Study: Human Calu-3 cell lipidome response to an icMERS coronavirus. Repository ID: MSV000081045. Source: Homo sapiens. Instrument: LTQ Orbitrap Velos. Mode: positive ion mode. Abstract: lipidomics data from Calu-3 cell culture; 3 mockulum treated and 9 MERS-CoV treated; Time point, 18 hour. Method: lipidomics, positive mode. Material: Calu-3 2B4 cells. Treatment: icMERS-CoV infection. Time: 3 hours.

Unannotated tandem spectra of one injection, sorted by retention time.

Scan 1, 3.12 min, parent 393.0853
141.0699:3 151.0155:5 163.0155:11 175.0154:5 227.0471:3 239.0467:6 337.0236:100 393.0863:46

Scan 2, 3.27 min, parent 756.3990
268.0149:100 269.0361:88 270.0931:24 655.4683:10 698.6281:7 711.4712:6 721.5067:11 729.9791:7 738.6682:13 739.4739:24

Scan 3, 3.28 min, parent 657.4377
313.1195:9 314.1229:11 369.1817:11 370.1852:20 371.1880:16 489.1341:7 544.1932:34 545.1962:75 600.2555:22 601.2585:100

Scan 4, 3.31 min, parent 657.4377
171.0365:26 371.2620:2 544.2273:4 545.2953:9 600.3316:23 601.3016:100

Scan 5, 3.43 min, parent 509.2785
299.1926:4 337.3689:3 350.2970:2 405.2372:2 420.2210:2 453.2519:100 454.2077:24 465.0988:2 491.4387:11 500.9139:4

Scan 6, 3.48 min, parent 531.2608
312.9641:31 387.0844:26 392.1071:26 467.3484:27 473.1005:49 473.8711:51 477.7441:24 498.9832:36 511.2761:100 513.3024:85

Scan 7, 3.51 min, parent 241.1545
174.9887:1 231.8526:1 241.1544:100

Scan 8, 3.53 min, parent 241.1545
113.0652:18 133.0909:13 140.1127:14 169.1044:22 181.1636:20 185.0505:13 187.1665:18 195.0647:39 196.1458:67 223.2327:100

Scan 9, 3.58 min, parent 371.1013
136.0616:22 149.0446:4 266.9987:65 268.9778:4 281.0512:10 285.0094:100 299.0616:7 329.8389:17 347.8495:9 355.0697:80

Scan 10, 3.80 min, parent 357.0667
181.0735:18 182.0244:83 198.0524:100 213.1384:6 239.0786:12 262.0247:12 263.0150:7 268.9954:10 287.0063:14 313.0978:5

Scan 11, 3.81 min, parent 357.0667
181.0223:12 181.9883:19 197.9915:100 239.0977:5 253.1645:5 268.9885:3 313.1124:13 339.1850:2

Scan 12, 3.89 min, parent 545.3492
324.1340:50 379.2109:31 380.1443:26 395.1982:38 410.4568:52 487.4180:56 499.3826:43 500.7918:39 527.3576:100 536.9044:48

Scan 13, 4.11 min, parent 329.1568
123.0796:11 136.9580:22 182.9911:25 197.0502:51 251.0261:12 253.0988:17 255.1014:100 269.1174:16 311.2493:15 312.3292:19

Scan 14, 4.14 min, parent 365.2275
96.1205:4 174.1487:100 210.0106:3 232.1919:7 238.7523:4 250.9097:4 269.1397:4 320.2000:6 348.2657:5

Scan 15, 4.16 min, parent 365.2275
174.1545:97 232.1327:20 277.2487:16 292.2347:17 302.2310:14 307.1872:14 333.2250:19 347.3394:100 348.2996:18 349.3372:13

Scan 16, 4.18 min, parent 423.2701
122.8945:13 157.0829:12 295.2134:19 308.3044:24 309.9006:12 347.2604:61 363.0850:12 365.3683:34 405.4091:100 415.1400:19

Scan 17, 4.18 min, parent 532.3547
319.1084:9 320.1121:11 375.1717:48 376.1748:100 431.2336:5 432.2369:29 488.2986:4

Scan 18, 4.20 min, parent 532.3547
431.2391:7 432.2627:21 487.4756:13 488.3560:100

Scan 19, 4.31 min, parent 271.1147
113.0518:44 123.0252:19 137.0850:17 138.9589:22 141.0509:12 170.9881:36 195.1031:11 197.0065:100 225.1133:67 253.1708:50

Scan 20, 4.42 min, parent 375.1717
263.0464:45 319.1089:100 375.1717:56

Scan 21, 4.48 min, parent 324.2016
193.1295:15 222.0890:7 236.1332:12 260.0745:10 266.1372:9 279.1860:11 289.2158:14 306.2641:100 307.2678:35 308.2754:13

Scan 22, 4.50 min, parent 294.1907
156.0775:6 165.1401:3 170.1650:18 210.2591:3 236.1284:7 241.2847:6 249.2336:3 259.2707:17 276.2347:75 277.2055:100

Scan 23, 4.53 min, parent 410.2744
123.0047:34 141.0979:21 289.2706:26 295.1863:27 313.2441:22 321.2242:40 329.2164:57 347.2078:21 365.1906:21 392.2802:100

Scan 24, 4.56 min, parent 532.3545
319.1086:4 375.1717:100 431.2339:81 487.2967:31 532.3544:5

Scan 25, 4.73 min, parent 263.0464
123.1114:7 135.1128:8 147.1015:5 149.1737:5 199.1725:6 205.1683:15 217.2276:17 227.2212:11 235.2478:8 245.2090:100

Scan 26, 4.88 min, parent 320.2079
99.0474:12 113.0576:10 167.1761:9 227.0754:9 245.2059:21 263.2121:23 264.0574:60 285.2056:38 302.2751:40 303.1802:100

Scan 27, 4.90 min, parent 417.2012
137.0009:21 255.2627:46 265.0854:21 267.8419:19 296.1999:29 329.1834:58 354.2079:21 359.2067:38 372.2258:35 399.2755:100

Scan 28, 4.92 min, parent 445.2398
181.0536:10 195.0687:19 239.1554:7 253.0977:15 311.2284:14 313.2512:12 341.1814:7 371.2474:34 385.2905:13 429.1300:100

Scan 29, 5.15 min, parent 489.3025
123.0264:2 272.7259:2 319.1087:4 320.1120:11 321.1155:15 375.1721:9 376.1750:60 377.1782:100 432.2341:3 433.2404:21

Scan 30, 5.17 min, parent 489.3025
376.1628:9 377.1407:12 431.4379:4 432.2653:32 433.2468:100 471.2117:2

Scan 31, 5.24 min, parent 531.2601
285.1559:12 369.4520:14 443.2332:10 446.1385:16 472.7110:9 488.3343:27 513.3640:33 514.3931:19 520.0613:23 522.7725:100

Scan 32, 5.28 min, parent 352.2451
155.9706:14 164.0356:14 206.1895:26 274.2390:14 277.1255:21 290.3470:27 292.2521:14 307.2344:44 334.2091:100 335.2406:98

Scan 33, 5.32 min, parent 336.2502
85.0762:15 121.0036:15 125.0998:19 172.0913:22 245.2098:17 252.1773:23 273.1767:74 308.1593:17 318.2063:100 319.1742:60

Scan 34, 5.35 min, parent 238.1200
113.1508:5 156.0664:100 156.9889:6 163.0419:5 180.0859:13 193.1895:6 194.1844:4 203.0480:47 220.1754:64 221.1024:60

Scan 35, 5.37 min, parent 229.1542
96.0796:19 155.1420:39 156.0476:19 157.0442:47 173.0995:24 175.2063:14 194.1534:66 201.2048:22 211.2189:100 212.2444:55

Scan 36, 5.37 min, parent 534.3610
204.2138:4 375.1718:13 376.1751:63 377.1776:81 431.2296:4 432.2373:43 433.2403:100 488.3001:8 489.3028:41 534.3617:8

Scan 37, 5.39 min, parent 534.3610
432.1939:9 433.3523:23 488.4386:18 489.3949:100 516.4515:3 517.4127:5 525.6334:2

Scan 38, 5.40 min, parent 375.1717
263.0465:46 319.1089:100 375.1717:58

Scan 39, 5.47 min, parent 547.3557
305.2822:7 375.1954:6 461.7913:5 486.8184:12 487.4321:100 488.4705:9 502.3268:6 517.2813:5 529.7758:55 530.4942:9

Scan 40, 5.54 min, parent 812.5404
207.9692:12 341.3188:3 605.6345:16 627.6582:100 714.7485:5 725.6229:12

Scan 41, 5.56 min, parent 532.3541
195.0024:4 319.1100:3 320.1102:3 375.1715:53 376.1747:100 431.2338:28 432.2370:100 487.2949:4 488.2998:42

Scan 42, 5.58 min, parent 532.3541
431.2645:9 432.2712:25 487.4227:14 488.3505:100 515.5917:3

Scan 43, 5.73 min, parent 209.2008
121.1111:4 122.9909:32 133.0269:6 134.9598:9 149.0323:22 163.0779:11 167.1701:6 173.1107:16 191.0790:100 192.0056:11

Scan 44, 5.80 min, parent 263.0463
123.1288:15 125.0134:11 149.0656:16 163.1226:8 187.2333:9 203.1876:14 217.1862:22 227.2479:15 245.1438:100 246.1364:15

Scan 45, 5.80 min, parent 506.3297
97.0651:6 128.9535:10 255.2505:6 320.1120:8 375.1731:7 376.1752:63 377.1773:100 432.2365:13 433.2406:54 489.3003:9

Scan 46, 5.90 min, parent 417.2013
262.2693:15 291.2553:15 313.2372:13 320.8127:16 332.2516:31 357.4105:36 359.2865:31 372.6782:25 399.3608:100 400.3972:29

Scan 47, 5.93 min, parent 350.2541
219.2144:13 220.1623:15 236.1972:12 250.1686:13 266.1558:18 276.2545:19 293.2184:29 305.3611:11 314.3083:17 332.4103:100

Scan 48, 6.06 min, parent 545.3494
215.2003:27 403.9442:28 411.4068:25 428.3133:27 471.4049:42 485.4144:39 487.4828:59 501.2036:20 527.6287:100 536.8116:27

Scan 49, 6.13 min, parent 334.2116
113.0305:6 218.1279:9 234.2814:11 248.0684:6 250.1861:20 251.1920:12 271.2897:6 290.2870:7 316.2657:100 317.1916:27

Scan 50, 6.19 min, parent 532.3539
319.1073:4 375.1714:100 431.2337:83 487.2961:27 532.3536:5

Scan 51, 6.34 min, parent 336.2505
169.1381:14 250.1782:14 252.1536:44 273.2018:11 278.2042:9 291.2119:30 301.2118:9 308.2207:18 318.3248:100 319.1563:10

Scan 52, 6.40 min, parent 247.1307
124.0566:6 135.0409:14 149.0525:11 161.0892:4 187.2045:5 201.0950:29 202.9768:8 205.1237:12 219.0688:100 229.1125:69

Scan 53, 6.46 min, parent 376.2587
209.1337:17 277.1137:11 293.1920:100 294.3213:8 302.2517:48 319.2300:26 320.2283:97 331.3230:5 358.2848:76 359.3102:25

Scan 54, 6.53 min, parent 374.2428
251.2947:8 255.2670:5 273.1412:5 319.1628:100 320.0503:5 329.2877:14 339.3772:10 356.3772:28 357.3108:28 358.2501:22

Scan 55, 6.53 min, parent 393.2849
151.0153:3 163.0153:6 175.0152:3 239.0465:5 292.2017:3 293.2048:9 337.0232:100 348.2274:5 376.2590:44

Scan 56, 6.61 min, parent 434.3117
128.9526:6 201.2022:5 268.7591:4 292.2002:5 307.2583:4 315.2403:10 333.1919:93 345.1967:33 376.2594:100 434.3125:41

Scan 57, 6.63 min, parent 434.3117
304.2066:4 315.2865:7 333.2797:95 345.2444:15 376.2573:100 388.2922:7 389.3241:47 392.4137:6 416.4498:20 417.4122:9

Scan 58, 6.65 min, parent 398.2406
214.0772:8 266.0939:10 297.2123:100 308.3492:9 310.2084:16 324.2505:14 338.2491:9 340.3405:15 380.2352:64 381.3333:35

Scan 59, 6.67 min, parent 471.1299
281.3449:19 345.2910:17 388.3436:16 396.4218:20 397.2935:16 411.2043:35 436.3962:20 452.7828:20 453.5270:100 454.4228:29

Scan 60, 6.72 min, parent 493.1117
267.2618:30 348.2954:23 376.3477:20 392.4471:29 432.8007:48 433.6768:21 461.4158:49 474.5575:37 475.4526:80 476.4331:100

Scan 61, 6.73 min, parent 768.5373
128.9537:37 463.2248:43 465.2349:100 485.2032:78 500.2055:43 588.1606:34 615.8860:33 670.4789:43 677.0253:37 678.4138:37

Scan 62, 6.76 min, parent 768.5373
465.3876:100 485.3470:67 601.4486:32 627.6272:34 667.7100:37 670.6285:43 681.5300:39 727.3261:26 750.3876:39 751.6043:73

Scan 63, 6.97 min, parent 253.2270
163.1765:10 175.1900:9 193.1481:17 195.1738:13 197.1622:7 207.2040:8 211.1261:12 225.2372:8 235.1357:100 236.2360:12

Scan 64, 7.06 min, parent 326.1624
140.1199:7 251.0578:21 266.2481:8 280.2368:13 284.2030:8 290.3210:24 291.1620:15 308.2962:100 309.2377:56 311.2871:12

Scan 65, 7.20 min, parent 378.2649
209.1780:9 210.1741:5 293.2484:30 294.1999:100 295.2790:57 302.1902:4 303.2727:31 304.2422:14 359.2336:50 360.3298:69

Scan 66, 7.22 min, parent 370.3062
239.2778:8 285.2838:7 294.3250:12 310.2906:16 312.2050:10 329.1202:8 334.3243:100 352.1957:35 353.2965:26 355.1790:49

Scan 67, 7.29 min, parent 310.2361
128.9534:3 170.1173:2 229.1946:2 247.2049:4 250.1777:2 257.1898:4 275.2000:32 292.2262:9 293.2108:60 310.2350:100

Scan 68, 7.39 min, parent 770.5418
184.0042:46 465.4183:100 466.3514:85 485.3476:81 507.2078:46 686.4958:61 723.9856:93 739.6856:59 752.4012:93 754.5405:69

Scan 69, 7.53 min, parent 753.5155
116.1118:4 175.9304:4 197.9644:4 330.6720:4 376.2595:55 377.2623:100 378.2656:59 453.5546:4 498.1941:5 530.1849:5

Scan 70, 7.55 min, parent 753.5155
376.2676:71 377.2851:100 378.2980:74 735.7294:2

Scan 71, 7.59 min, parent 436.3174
110.0411:5 128.9536:12 203.1323:7 206.8062:7 211.2072:6 373.0567:7 376.2618:14 377.2620:100 378.2664:15 436.3148:46

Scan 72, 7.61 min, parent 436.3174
325.0994:6 347.2655:5 376.3365:22 377.2700:100 378.2846:21 390.2761:6 391.2964:20 401.2460:4 418.3269:41 419.2983:23

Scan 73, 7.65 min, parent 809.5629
207.9946:35 253.9586:36 434.3250:71 624.6779:42 655.9694:51 723.6389:100 725.6299:38 750.9224:44 778.9385:48 792.1968:82

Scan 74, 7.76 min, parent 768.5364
376.3116:91 393.3107:42 465.2999:100 485.3438:30 561.6573:39 648.2598:23 670.5858:98 692.0486:23 750.6607:41 751.4418:30

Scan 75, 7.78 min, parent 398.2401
123.1557:6 225.1854:8 310.2736:6 313.0912:13 335.3214:11 340.0551:12 352.4189:10 380.2655:100 381.3957:24 384.4447:10

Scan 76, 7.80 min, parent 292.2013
163.1240:5 170.0867:13 184.1267:8 209.0954:24 210.0884:16 236.1040:9 239.2629:6 257.2430:22 274.2338:43 275.1731:100

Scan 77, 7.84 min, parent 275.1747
149.0314:7 162.9825:5 201.2412:8 215.1057:9 217.1333:7 219.0629:100 229.1369:7 233.1758:13 247.1596:8 257.1775:53

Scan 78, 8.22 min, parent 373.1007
155.1620:4 310.2087:5 313.1927:3 328.3650:4 329.2523:2 337.3047:2 341.3037:3 355.2238:25 356.2359:19 357.0602:100

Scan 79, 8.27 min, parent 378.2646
209.1271:8 210.1383:8 211.1385:5 293.1731:35 294.1589:100 295.2039:41 303.1772:44 304.2498:25 359.2621:77 360.3197:41

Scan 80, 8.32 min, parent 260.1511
155.0906:29 162.1241:27 164.0814:22 189.1795:21 199.0867:32 204.1062:26 218.0951:58 242.1822:100 243.1082:81 245.2252:31

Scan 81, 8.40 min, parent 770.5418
465.4387:100 466.5388:72 485.2477:19 487.3492:24 563.9519:54 585.8633:42 685.3974:21 711.5711:20 726.3378:37 752.8655:42

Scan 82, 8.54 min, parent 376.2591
195.1435:5 275.3108:5 292.2456:11 293.1797:100 294.1489:6 302.1697:49 320.2274:5 357.3800:7 358.4031:62 359.2925:10

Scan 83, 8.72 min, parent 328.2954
205.0529:32 206.0686:24 251.0631:37 252.1489:18 253.0709:71 283.1789:25 292.1971:26 293.1595:42 310.2095:100 311.2310:87

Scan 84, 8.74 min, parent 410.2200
309.1696:14 323.0536:13 336.2242:15 352.3174:16 357.3438:61 365.3930:19 374.3863:14 375.2540:23 392.2833:100 393.3030:62

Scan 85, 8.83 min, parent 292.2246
149.0458:5 156.1577:5 159.0678:4 166.1383:4 170.0302:7 215.2184:5 239.2354:7 257.2760:22 274.1963:37 275.1858:100

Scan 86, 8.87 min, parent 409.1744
295.2956:12 309.2578:15 321.1470:14 324.3410:13 349.2376:21 363.3957:22 391.3796:100 392.3475:47 392.9951:13 394.4245:91

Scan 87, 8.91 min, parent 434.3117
164.9617:26 315.3936:11 321.0064:21 374.4476:11 376.3651:28 388.3054:15 389.3212:100 416.3775:62 417.4820:31 425.3733:16

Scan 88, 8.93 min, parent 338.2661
147.1899:8 250.2755:6 251.2093:11 254.2385:13 264.1157:4 269.2343:10 292.2799:5 293.3142:14 320.3584:100 321.3116:16

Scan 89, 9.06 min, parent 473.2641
289.2900:35 374.4355:49 389.2964:41 415.4857:50 428.5251:44 437.3661:63 438.3540:63 455.0698:100 456.4303:94 464.9921:31

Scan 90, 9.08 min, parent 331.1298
149.0540:8 175.0548:38 227.2469:8 231.1357:40 253.0914:16 271.3265:24 274.1695:6 275.1124:100 295.3068:11 296.0882:6

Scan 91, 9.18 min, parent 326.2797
105.0333:43 128.9534:31 153.0699:35 164.9204:100 171.0441:37 179.1038:53 193.1216:22 206.9782:28 233.0350:44 249.0905:76

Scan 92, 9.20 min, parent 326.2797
149.1256:13 205.0892:14 239.2734:16 245.2389:11 250.9591:35 255.1547:9 285.1823:10 290.2520:9 308.2779:100 309.0822:13

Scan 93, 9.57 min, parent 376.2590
292.1881:17 293.2269:74 302.2246:27 316.2916:28 318.2900:13 320.3417:16 330.2783:11 341.1650:13 358.2983:100 359.2610:37

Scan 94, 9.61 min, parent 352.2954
166.1451:10 180.1849:9 194.1199:56 210.1487:11 224.2466:8 238.1577:100 294.2675:7 317.3879:9 334.4072:59 335.3485:17

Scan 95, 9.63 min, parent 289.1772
106.0804:43 107.0965:18 149.1255:18 165.1018:7 229.2845:7 233.0809:8 243.2270:17 261.3289:11 271.1791:100 272.2648:12

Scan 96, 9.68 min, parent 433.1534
215.1298:9 223.0684:12 245.0532:10 279.1149:33 321.0728:46 335.2278:21 377.1720:100 387.2563:16 388.2550:35 415.4232:7

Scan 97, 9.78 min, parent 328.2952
105.0404:13 149.0608:31 150.0544:28 206.1424:20 250.9835:20 253.0399:29 292.2782:17 293.3058:14 310.3334:100 311.2775:40

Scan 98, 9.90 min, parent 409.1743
140.1309:13 324.1350:18 349.2032:32 351.3193:21 363.3373:21 365.0312:13 367.1461:21 374.3333:26 391.2572:100 392.2598:31

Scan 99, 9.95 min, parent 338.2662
192.1741:12 197.1002:9 269.1375:31 278.2041:23 279.3480:9 280.2148:22 292.2408:9 310.2862:7 320.3300:100 321.2946:35

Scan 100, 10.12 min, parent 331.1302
83.0252:8 149.0126:6 175.0655:61 181.0312:7 227.0750:6 231.0854:30 252.9685:10 271.3316:24 275.1320:100 313.1977:23

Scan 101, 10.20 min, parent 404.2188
319.3605:67 320.2703:18 323.3397:23 341.3412:36 344.2497:24 348.3900:18 359.3893:18 376.2967:28 386.3824:100 387.4096:66

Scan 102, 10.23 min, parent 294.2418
121.1010:11 135.1168:11 147.1166:9 161.1321:9 179.1428:13 241.1950:12 249.2210:11 259.2054:19 277.2160:92 294.2404:100

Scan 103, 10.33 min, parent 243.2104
131.0934:20 145.0848:67 147.1584:26 159.0410:63 161.1300:36 173.0558:97 187.1179:100 201.2046:51 215.1246:46 225.1136:41

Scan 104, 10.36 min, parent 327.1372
98.9839:15 105.0332:48 149.0599:7 171.0440:9 177.0545:8 205.0858:100 233.0359:8 249.0911:35 309.1482:70 327.1365:27

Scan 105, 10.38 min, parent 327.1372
104.9847:18 204.9782:88 223.0935:5 249.1334:4 250.9110:28 255.2070:26 273.1480:5 281.2396:6 295.1774:4 309.2421:100

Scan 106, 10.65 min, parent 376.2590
289.0190:5 292.3099:5 293.2291:13 302.3016:8 306.2906:7 316.3580:5 318.2879:100 341.3204:4 358.3773:15 359.3365:10

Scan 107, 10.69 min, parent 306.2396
247.1764:7 250.1573:9 250.9642:8 252.2007:100 261.1697:8 270.3041:18 271.2898:11 278.2789:9 288.1920:62 289.2249:55

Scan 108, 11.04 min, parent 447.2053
128.9537:1 165.0306:2 241.0626:1 297.1242:2 335.0800:1 343.0149:1 353.1873:23 391.1428:13 447.2056:100

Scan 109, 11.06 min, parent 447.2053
140.9907:14 289.2159:38 307.0957:11 353.2839:53 391.2332:100 392.2528:10 403.2449:11 429.0985:42 430.2668:21 431.2309:85

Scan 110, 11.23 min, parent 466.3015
319.3012:42 337.2578:4 375.3101:3 381.1144:4 392.4223:2 393.4808:3 420.7832:20 421.4060:100 448.3467:10 449.2470:46

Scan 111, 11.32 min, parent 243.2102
131.0549:31 145.0087:50 147.0585:31 159.0917:52 161.1601:28 173.1687:100 175.0740:24 187.1311:66 201.1868:56 215.1601:41

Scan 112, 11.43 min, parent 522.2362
227.1324:18 337.3449:36 437.3323:22 449.2443:62 462.3650:30 464.2892:15 466.1741:21 503.3486:17 504.4417:100 505.3894:25

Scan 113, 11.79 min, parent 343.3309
105.0328:27 163.8095:24 169.1698:18 209.2453:21 218.7460:18 325.2336:33 341.2257:100

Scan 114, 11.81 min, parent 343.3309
205.0628:6 219.1595:8 221.2098:12 223.1517:6 239.1271:9 243.2691:20 280.3120:42 302.2419:6 325.2670:100 326.3737:12

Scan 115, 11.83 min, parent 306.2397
122.1241:9 156.1400:9 183.2091:11 184.2339:8 250.1749:13 252.2550:100 271.2423:6 276.2480:7 288.1278:68 289.2291:50

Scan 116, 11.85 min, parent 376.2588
275.0952:3 292.2112:6 318.2187:100 319.1640:7 320.1813:11 331.1848:3 358.3352:16 359.2480:10 360.2066:2

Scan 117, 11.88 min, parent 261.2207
135.0872:6 147.0169:5 149.0404:8 161.0488:5 163.0534:17 173.1319:5 177.1136:10 187.1175:5 233.1949:5 243.1594:100

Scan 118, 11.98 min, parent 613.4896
318.3216:100 355.0943:32 357.0988:39 527.3769:44 531.3505:36 553.4279:33 556.1689:39 568.5031:32 569.2556:41 596.3878:50
